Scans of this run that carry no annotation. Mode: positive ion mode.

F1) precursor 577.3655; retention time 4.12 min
m/z: 89.0550 133.0823 166.0854 177.1092 210.1135 221.1359 233.0761 261.1055 337.1017 365.1340 366.1395 367.1415
relative abundance: 9 10 3 16 5 7 5 5 24 100 23 6

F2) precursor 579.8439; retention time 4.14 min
m/z: 89.0534 133.0814 166.0838 177.1089 210.1169 221.1353 263.0906 264.0906 265.1353 267.1567 283.1761 337.1022 337.2165 338.1041 339.1101 365.1349 366.1324 367.1342 369.1310 421.1472 472.1499 479.2326
relative abundance: 5 50 6 34 6 5 26 7 5 13 16 100 5 24 8 17 22 15 5 5 5 6

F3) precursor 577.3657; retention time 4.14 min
m/z: 89.0534 133.0843 177.1094 233.0734 261.1110 263.0854 337.1023 338.1083 365.1344 366.1374 367.1377
relative abundance: 5 5 6 8 4 14 48 8 100 18 5

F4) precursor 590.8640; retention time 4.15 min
m/z: 80.0494 89.0617 113.0579 133.0829 149.0546 175.0965 177.1090 190.1198 199.1216 221.1379 233.0734 265.1704 275.1315 277.1035 283.1718 309.1878 337.1036 338.1111 352.1438 365.1362 366.1334 438.9812
relative abundance: 18 11 9 100 15 10 75 10 15 19 30 12 9 26 12 17 80 22 9 49 18 10

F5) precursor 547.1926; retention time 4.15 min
m/z: 233.0770 337.1030 338.1046
relative abundance: 15 100 17

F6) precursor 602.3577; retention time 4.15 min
m/z: 89.0579 113.0582 133.0824 134.0864 135.0871 144.0737 149.0543 166.0881 175.0914 177.1078 178.1144 210.1132 221.1371 263.0886 265.1602 283.1679 303.1440 327.2076 365.1312 366.1334 433.2712 602.3515
relative abundance: 28 9 100 13 9 27 9 11 10 56 9 19 17 18 11 20 11 9 86 20 9 11

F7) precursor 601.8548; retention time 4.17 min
m/z: 89.0534 107.0627 133.0823 134.0848 166.0885 175.0985 177.1100 181.0476 188.1003 219.1161 221.1351 254.1409 277.1033 278.1044 283.1762 284.1733 327.1991 337.1065 365.1342 407.0615 409.0570 601.8480
relative abundance: 18 13 73 16 12 11 100 18 12 16 25 17 17 12 16 11 10 23 75 22 11 16

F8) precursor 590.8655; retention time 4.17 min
m/z: 87.0400 133.0814 135.0860 177.1122 179.1054 181.0455 221.1396 222.1410 249.1464 275.0930 277.1025 278.1022 327.2238 335.1805 337.1039 338.0950 351.1722 358.6637 365.1332 366.1330 383.1649 589.3204
relative abundance: 4 18 5 18 4 6 11 5 7 4 100 29 5 5 45 6 5 5 32 6 5 6

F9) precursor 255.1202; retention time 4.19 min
m/z: 79.0476 86.9613 105.0295 106.0357 111.0389 121.0182 139.9838 140.0394 145.0073 149.0565 157.0166 168.9831 169.0316 177.0162 177.1291 179.0687 198.0031 206.0760 212.9840 215.0213 221.0682 231.0601
relative abundance: 5 8 100 10 5 6 5 5 5 54 7 5 6 5 5 6 4 6 4 7 5 5

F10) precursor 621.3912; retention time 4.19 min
m/z: 89.0546 131.0664 133.0833 144.0743 166.0831 168.1086 177.1116 232.1224 240.1305 277.1009 278.1069 279.1555 283.1738 303.0792 305.1342 308.1873 337.1018 353.2134 365.1391 507.1746 559.1711 612.8702
relative abundance: 14 6 23 8 8 5 25 6 5 100 9 7 16 6 8 6 19 7 9 6 5 10

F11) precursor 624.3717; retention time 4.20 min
m/z: 89.0514 131.0672 133.0811 175.0919 177.1107 188.1002 199.1245 210.1134 221.1334 223.1548 225.0690 239.1545 283.1467 283.1774 305.1396 307.1498 310.1851 337.1041 338.1034 415.1671 563.2162 622.0259
relative abundance: 33 38 95 21 100 37 20 38 21 23 21 33 23 55 22 29 33 30 37 20 22 46

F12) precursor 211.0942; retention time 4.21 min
m/z: 77.0342 91.0506 95.0434 99.0762 103.0487 105.0293 106.0332 107.0392 109.0273 117.0144 117.0693 118.9381 134.1092 135.0351 149.0022 149.0574 152.0333 173.0440 190.9511 191.0389 195.0996 209.0705
relative abundance: 17 8 6 5 5 100 11 7 6 4 5 7 4 4 6 21 5 7 7 6 4 23

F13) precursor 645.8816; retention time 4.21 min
m/z: 89.0560 133.0819 133.1283 149.0554 150.0599 177.1094 188.1014 210.1113 219.1304 221.1345 265.1619 267.1660 283.1725 309.1906 315.1256 327.1994 333.1300 337.1004 353.2191 365.1351 635.3922 637.8657
relative abundance: 13 100 5 40 8 30 8 9 9 18 12 6 17 10 10 8 7 14 6 8 11 9

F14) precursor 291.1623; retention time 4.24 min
m/z: 100.9893 111.0774 113.1249 143.0819 157.0660 169.0316 173.0487 175.0767 176.0811 184.9890 191.0542 192.0633 193.0874 194.0913 195.0842 197.0055 209.0670 227.0776 231.1103 255.1475 273.1548 274.1612
relative abundance: 6 10 5 8 5 5 7 14 8 5 6 7 100 23 12 8 23 11 9 5 8 6

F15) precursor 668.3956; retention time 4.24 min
m/z: 117.0879 133.0829 134.0857 166.0842 177.1080 178.1147 199.1212 219.1201 221.1333 222.1405 223.1553 265.1585 325.2020 337.1015 341.2212 351.2088 353.0768 365.1481 375.2012 659.8834 664.8651 668.3966
relative abundance: 16 93 20 15 100 17 15 17 35 17 14 14 19 33 15 19 24 24 18 15 15 29

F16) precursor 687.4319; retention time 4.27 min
m/z: 87.0361 89.0531 107.0777 125.1609 131.0686 133.0807 144.0701 175.0895 177.1096 178.1101 221.1397 239.1579 241.1407 265.1671 337.0989 346.1290 365.1324 397.2403 495.0025 678.9200 679.4289 687.4277
relative abundance: 15 19 16 9 22 100 17 11 32 17 12 11 9 9 9 10 14 22 9 18 12 22

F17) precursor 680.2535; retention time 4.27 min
m/z: 337.1023 338.1053 339.1115 365.1335 366.1379 367.1436
relative abundance: 51 10 3 100 24 3

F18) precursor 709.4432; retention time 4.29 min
m/z: 121.0982 131.0658 133.0823 177.1084 201.1057 219.1307 221.1367 276.1512 337.1037 338.1039 365.1332 366.1414 383.2010 703.9008
relative abundance: 3 4 12 12 3 3 5 6 8 3 100 23 4 4

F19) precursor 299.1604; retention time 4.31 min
m/z: 77.0350 103.0482 105.0281 105.0595 107.0449 108.0529 131.0443 133.0603 145.0627 149.0594 151.1122 159.0783 179.0032 179.1045 181.0608 187.1040 192.0846 193.1203 205.0105 215.0225 221.9739 223.0589
relative abundance: 10 9 10 11 100 10 9 34 12 9 9 7 7 11 12 10 8 19 8 9 9 9

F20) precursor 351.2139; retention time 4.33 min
m/z: 105.0282 107.0419 108.0825 125.0887 133.0269 143.0800 149.0602 178.9977 187.0806 192.0886 193.0862 194.0748 197.0362 205.0822 215.0210 275.0556 299.0266 333.2059 345.1304 349.1729 349.1925 351.2142
relative abundance: 3 3 4 4 3 4 3 4 4 3 6 3 3 3 3 5 3 12 3 5 6 100

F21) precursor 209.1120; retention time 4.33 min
m/z: 77.0399 77.0570 91.0541 94.0368 94.0679 105.0292 105.0831 107.0445 109.0632 117.0641 119.0370 119.0834 123.0779 133.0117 135.0796 142.0834 147.0473 149.0581 159.0328 172.9763 181.0315 183.0498
relative abundance: 22 8 12 9 8 100 7 21 12 7 9 7 8 6 8 7 8 28 9 7 8 8

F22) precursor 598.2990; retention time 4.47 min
m/z: 137.0550 159.1003 181.0792 184.0706 217.0842 233.0810 252.1630 255.1060 255.1422 261.0891 295.1489 309.1754 323.0487 337.0989 365.1399 385.1893 387.6834 407.0545 491.2634 537.2204 595.3513 598.2934
relative abundance: 7 8 8 100 13 9 16 10 9 9 9 7 9 27 10 13 9 11 11 9 12 38

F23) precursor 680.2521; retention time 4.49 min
m/z: 337.1022 338.1075 365.1344 366.1385 367.1419
relative abundance: 45 8 100 17 4

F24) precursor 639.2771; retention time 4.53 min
m/z: 179.1014 181.0431 184.0723 197.1368 211.1370 235.0891 293.1761 325.1599 325.1960 327.1808 337.1007 338.1015 385.1835 393.2299 415.0996 445.2686 452.1599 472.0881 516.2684 558.9911 637.3848 639.2806
relative abundance: 6 6 7 7 9 6 7 14 14 6 34 7 7 8 6 8 7 7 6 6 11 100

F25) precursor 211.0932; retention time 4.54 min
m/z: 77.0356 88.0076 102.9703 105.0293 106.0335 121.0992 127.0192 129.0185 131.0803 149.0558 151.0251 155.0517 175.0625
relative abundance: 9 6 4 100 20 3 3 5 3 14 4 4 5

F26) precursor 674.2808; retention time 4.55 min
m/z: 133.0590 149.0559 163.0725 164.0800 173.0981 181.0439 182.0518 189.0880 204.0588 295.1949 325.0904 335.1773 337.1048 343.1518 361.1611 361.1948 363.2109 365.1336 366.1368 393.2083 493.2444 521.2809
relative abundance: 8 30 100 12 10 51 10 9 8 15 7 24 18 14 9 12 9 42 9 9 11 8

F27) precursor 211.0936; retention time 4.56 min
m/z: 77.0347 88.9594 95.0357 105.0291 106.0331 109.1001 113.0956 128.0580 130.9984 145.0631 149.0576 150.0260 178.0633 181.0329 186.1008 191.0897 197.0610 199.0426
relative abundance: 9 8 5 100 18 5 6 5 7 5 18 6 7 5 5 8 6 13

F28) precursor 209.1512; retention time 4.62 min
m/z: 77.0354 91.0526 92.0507 103.0505 105.0274 106.0334 107.0837 109.0575 110.0699 115.0056 115.0747 118.0685 119.0814 134.1017 135.1102 138.0773 139.0537 149.0551 149.1202 173.0273 173.1108
relative abundance: 19 15 8 7 100 11 8 5 6 9 12 5 10 5 11 7 8 12 8 7 5

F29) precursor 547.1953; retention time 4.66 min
m/z: 233.0752 337.1025 338.1064 339.1108
relative abundance: 17 100 18 6

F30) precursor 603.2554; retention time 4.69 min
m/z: 243.0987 261.1083 365.1340 366.1372
relative abundance: 3 16 100 20

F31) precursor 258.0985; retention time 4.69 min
m/z: 105.0291 106.0327 163.0724 164.0763 197.0082 215.0215
relative abundance: 100 17 26 6 9 20

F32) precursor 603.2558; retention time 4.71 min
m/z: 261.1059 262.1104 365.1331 366.1355 367.1397
relative abundance: 15 4 100 22 4

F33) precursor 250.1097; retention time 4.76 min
m/z: 105.0300 105.0588 106.0320 135.0484 145.0104 163.0204 163.0721 175.0748 181.0308 183.0316 199.0428 200.0441 201.0432 203.0492 215.0197 219.0553 221.0649 222.0664 223.0585 239.0755 240.0736 241.0761
relative abundance: 79 8 10 13 9 12 9 7 19 8 100 32 13 13 8 8 33 15 13 63 15 26

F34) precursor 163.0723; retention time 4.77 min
m/z: 77.0336 77.0568 78.0372 95.0473 105.0298 106.0315 163.0747
relative abundance: 35 3 3 6 100 11 6

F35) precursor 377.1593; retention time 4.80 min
m/z: 105.0295 160.9857 163.0730 179.0005 191.0569 197.0085 209.0653 215.0198 249.0993 255.0588 258.0992 259.1015 295.0809 313.0938
relative abundance: 20 5 6 5 6 10 6 28 6 3 100 5 21 23

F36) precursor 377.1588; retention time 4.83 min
m/z: 105.0283 106.0313 136.0587 143.0821 149.0555 160.9907 178.9987 197.0085 197.0794 200.0578 206.0922 209.0642 215.0192 237.0401 249.1001 255.0500 258.1003 261.1063 267.1052 277.0768 295.0835 313.0944
relative abundance: 47 10 7 9 9 8 21 13 20 13 8 9 67 12 11 12 100 10 8 11 27 30

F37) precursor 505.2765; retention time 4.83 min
m/z: 189.1122 215.0223 253.0163 261.1084 262.1137 263.1170 265.1404 265.1729 267.1556 268.1529 269.1672 290.1767 315.1732 399.1025 417.2098
relative abundance: 3 4 4 51 15 7 8 5 100 15 5 3 4 3 3

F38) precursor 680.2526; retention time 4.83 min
m/z: 131.0838 315.2015 337.1020 338.1076 365.1344 366.1386 441.1544
relative abundance: 3 3 45 10 100 26 3

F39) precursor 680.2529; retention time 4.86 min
m/z: 181.1027 251.1770 337.1054 338.1059 365.1348 366.1347 367.1379 381.0395 441.1498 445.2252 589.1152 599.1482
relative abundance: 4 3 48 18 100 25 7 3 4 16 3 3

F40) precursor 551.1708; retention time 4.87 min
m/z: 160.9872 179.0010 197.0105 215.0207 216.0251 233.0295 255.0534 261.1055 277.0746 295.0820 296.0808 313.0515 313.0948 314.0942 315.0497 331.0597 332.0638 333.0554 399.1107 417.1163 515.1911 516.1859
relative abundance: 10 19 25 66 9 8 13 10 21 100 9 17 96 11 8 79 11 28 7 7 9 8

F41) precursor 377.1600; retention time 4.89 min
m/z: 105.0297 145.0670 160.9880 178.9990 191.0555 197.0085 197.0802 206.0865 209.0660 215.0194 233.0318 237.0408 255.0499 258.0987 259.1011 277.0716 278.0734 289.1331 295.0826 296.0882 313.0941 314.0952
relative abundance: 24 6 13 12 10 21 30 9 13 49 5 4 4 100 7 25 4 4 52 6 40 7

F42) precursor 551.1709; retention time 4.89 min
m/z: 160.9900 163.0726 178.9976 197.0081 215.0203 216.0221 233.0270 237.0393 249.1401 255.0547 261.1124 278.0762 295.0867 296.0872 313.0482 313.0952 314.0968 331.0606 333.0578 399.1132 417.1187 515.1985
relative abundance: 22 8 19 26 78 11 10 10 11 10 15 15 55 11 21 100 10 69 14 11 8 12

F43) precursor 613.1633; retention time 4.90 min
m/z: 149.0568 149.0926 153.0534 195.1141 215.0222 253.0020 261.1106 262.1180 271.0173 291.1928 295.0870 313.0943 373.0652 373.1601 374.1964 375.0398 375.1754 375.2163 376.0374 377.1971 393.0508 394.0521
relative abundance: 16 10 10 12 13 12 21 9 21 8 14 22 9 11 8 70 11 8 9 15 100 30

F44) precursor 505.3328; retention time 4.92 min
m/z: 215.0191 261.1071 262.1078 263.1089 265.1370 265.1814 267.1543 268.1584 295.0803 503.2571 505.3344
relative abundance: 10 19 8 3 4 3 80 8 6 3 100

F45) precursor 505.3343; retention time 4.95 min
m/z: 143.0838 215.0229 232.1383 237.0400 261.1071 262.1048 265.1376 267.1534 268.1545 294.1757 295.0531 295.0909 311.1188 335.2038 353.2142 359.0609 387.2011 445.2829 462.2253 473.2517 503.3019 505.3344
relative abundance: 2 3 2 2 17 2 5 32 6 2 2 3 3 3 2 2 2 2 2 2 4 100

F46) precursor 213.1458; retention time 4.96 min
m/z: 77.0328 80.0549 91.0472 95.0451 104.9924 105.0302 105.0648 106.0305 132.0773 139.0082 141.0190 149.0579 151.0403 162.0602 197.0061 199.0426
relative abundance: 19 14 14 9 9 100 14 12 6 8 7 12 9 8 7 7

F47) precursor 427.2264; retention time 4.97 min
m/z: 105.0307 123.0274 133.0993 155.1072 159.1131 165.0903 211.0645 215.0252 241.0877 245.0579 247.0954 261.1143 268.1036 285.1156 287.1160 290.0587 321.0752 351.1552 369.1857 370.1923 387.1983 427.2295
relative abundance: 15 10 8 10 11 7 10 18 8 9 18 10 10 16 7 9 8 8 18 12 9 100

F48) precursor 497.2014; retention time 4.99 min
m/z: 117.0655 131.0798 175.1072 257.1092 259.0922 260.0932 261.1069 262.1108 317.1329 377.1579 437.1770 497.1974
relative abundance: 5 3 5 6 26 8 100 17 5 11 14 11

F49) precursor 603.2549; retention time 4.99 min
m/z: 259.0898 261.1080 262.1085 289.1428 365.1336 366.1360 367.1429
relative abundance: 6 22 3 4 100 24 4

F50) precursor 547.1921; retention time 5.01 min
m/z: 233.0731 261.1063 275.0876 337.1021 338.1064
relative abundance: 20 5 5 100 17

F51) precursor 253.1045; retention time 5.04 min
m/z: 105.0290 106.0322 111.9774 121.0232 122.0229 122.1044 147.9744 149.0543 149.1557 153.0221 189.0374 197.0086 201.0128 220.0193 245.0738
relative abundance: 100 18 7 8 7 7 7 19 9 7 8 9 5 6 6

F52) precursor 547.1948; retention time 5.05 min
m/z: 233.0760 261.1124 336.1842 337.1029 338.1046
relative abundance: 11 4 3 100 16

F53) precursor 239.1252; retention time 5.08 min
m/z: 97.0658 97.9858 105.0291 106.0309 107.0818 109.0160 116.9933 145.0334 147.0427 163.0749 166.0898 215.0186 233.0334
relative abundance: 4 4 100 17 5 4 3 5 4 4 3 14 9

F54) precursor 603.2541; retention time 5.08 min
m/z: 259.0899 261.1075 365.1339 366.1375
relative abundance: 24 11 100 23

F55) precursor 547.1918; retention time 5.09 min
m/z: 233.0772 261.1026 337.1034 338.1054 339.1083
relative abundance: 10 4 100 22 5

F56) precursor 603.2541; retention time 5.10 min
m/z: 259.0929 260.0957 261.1066 262.1119 365.1342 366.1364 367.1453
relative abundance: 13 4 20 6 100 19 4

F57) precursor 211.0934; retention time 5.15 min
m/z: 74.9231 77.0342 100.9799 105.0297 106.0333 123.0128 135.0390 137.0503 141.0558 143.0851 149.0579 169.0710 170.0559 193.0696 205.0701
relative abundance: 7 10 7 100 15 8 6 5 6 6 11 13 6 8 11

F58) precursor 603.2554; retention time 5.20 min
m/z: 149.0583 235.1657 261.1060 337.1012 365.1335 366.1375 380.1618
relative abundance: 4 4 27 12 100 20 3

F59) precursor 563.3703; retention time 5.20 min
m/z: 100.0428 125.0941 173.0722 215.0158 233.0771 234.0781 249.1417 251.1185 251.1601 261.1077 265.1398 285.0998 334.0369 337.1027 338.1064 351.2117 365.1354 388.2342 389.0916 397.7002 471.1787 563.3750
relative abundance: 2 2 2 2 4 2 2 2 2 3 2 2 2 14 4 3 2 2 2 2 2 100

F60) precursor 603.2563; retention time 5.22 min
m/z: 149.0569 261.1068 262.1099 291.1121 337.1025 338.1090 365.1334 366.1378 367.1414
relative abundance: 4 37 3 4 28 3 100 29 12

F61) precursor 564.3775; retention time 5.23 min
m/z: 131.0753 173.0934 193.1263 209.1226 221.0869 233.0771 247.1293 249.0659 261.1080 284.0555 313.0968 325.1924 337.1001 351.2066 353.1858 359.1670 365.1917 369.2236 381.1283 425.2339 562.3371 564.3796
relative abundance: 4 3 3 4 5 12 4 4 5 5 5 5 17 5 3 4 4 4 3 3 6 100

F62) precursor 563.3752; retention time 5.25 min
m/z: 89.0549 123.0385 143.0825 163.1072 175.1078 199.0257 249.0988 249.1462 261.1067 285.1588 326.1956 337.1013 338.1155 365.1322 381.1511 397.1040 447.2288 447.2616 463.2807 473.4927 561.3377 563.3769
relative abundance: 2 2 2 2 2 3 2 2 4 2 2 10 3 4 2 2 2 3 2 3 6 100

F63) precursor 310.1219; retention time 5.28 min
m/z: 86.9842 93.0637 95.0801 100.0175 102.0132 107.0443 107.0788 116.0121 118.0259 165.0901 166.9531 171.0728 177.0477 178.9975 184.9704 200.0454 208.0830 215.0194 217.0798 221.1120 225.0623 265.0484
relative abundance: 5 6 8 16 7 5 6 83 30 5 100 5 5 7 11 7 5 6 6 6 8 5

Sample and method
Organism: Homo sapiens
Acquired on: maXis
Study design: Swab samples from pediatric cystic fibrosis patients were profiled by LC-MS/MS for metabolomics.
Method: maXis LC-MS/MS
Clinical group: pediatric cystic fibrosis
Title: Pediatric CF samples
Repository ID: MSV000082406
